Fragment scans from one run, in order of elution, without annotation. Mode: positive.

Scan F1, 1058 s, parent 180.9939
peak_mz <- c(122.967, 122.981, 139.997, 140.000, 163.967, 163.999, 180.994)
intensity <- c(46, 54, 100, 73, 37, 54, 100)

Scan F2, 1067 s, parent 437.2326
peak_mz <- c(181.019, 181.030, 377.125, 377.141, 379.202, 437.232, 437.238)
intensity <- c(9, 9, 14, 19, 14, 100, 48)

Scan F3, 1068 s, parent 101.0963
peak_mz <- c(53.044, 55.054, 55.059, 56.060, 59.052, 59.059, 59.071, 59.075, 101.097)
intensity <- c(20, 39, 39, 20, 80, 100, 20, 20, 100)

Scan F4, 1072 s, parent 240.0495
peak_mz <- c(127.089, 138.000, 139.002, 163.004, 179.023, 179.032, 180.026, 180.973, 240.050)
intensity <- c(13, 19, 16, 19, 25, 25, 100, 16, 89)

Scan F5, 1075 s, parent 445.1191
peak_mz <- c(59.060, 59.064, 341.001, 428.393, 429.080, 429.092, 445.119)
intensity <- c(84, 67, 33, 33, 100, 51, 67)

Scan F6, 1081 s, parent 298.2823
peak_mz <- c(84.086, 155.046, 164.153, 238.151, 248.244, 266.257, 266.262, 298.281, 298.286)
intensity <- c(9, 9, 9, 9, 24, 14, 14, 100, 76)

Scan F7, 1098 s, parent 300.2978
peak_mz <- c(59.059, 133.080, 282.308, 283.165, 283.172, 283.177, 283.222, 283.696, 283.793, 300.300)
intensity <- c(9, 13, 9, 39, 100, 61, 4, 4, 4, 13)

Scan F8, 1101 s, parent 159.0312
peak_mz <- c(54.994, 98.973, 98.976, 98.979, 98.981, 159.031)
intensity <- c(11, 55, 100, 72, 22, 39)

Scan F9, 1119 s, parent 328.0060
peak_mz <- c(98.983, 174.992, 250.997, 311.264, 328.005)
intensity <- c(49, 49, 49, 49, 100)

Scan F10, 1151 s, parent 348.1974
peak_mz <- c(59.060, 113.057, 262.893, 330.994, 331.004, 331.012, 331.168, 331.217, 348.192, 348.197)
intensity <- c(10, 51, 20, 20, 29, 29, 10, 10, 100, 61)

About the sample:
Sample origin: Homo sapiens
Preparation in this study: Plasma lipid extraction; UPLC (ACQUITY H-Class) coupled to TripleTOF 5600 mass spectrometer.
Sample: material: plasma
Dataset: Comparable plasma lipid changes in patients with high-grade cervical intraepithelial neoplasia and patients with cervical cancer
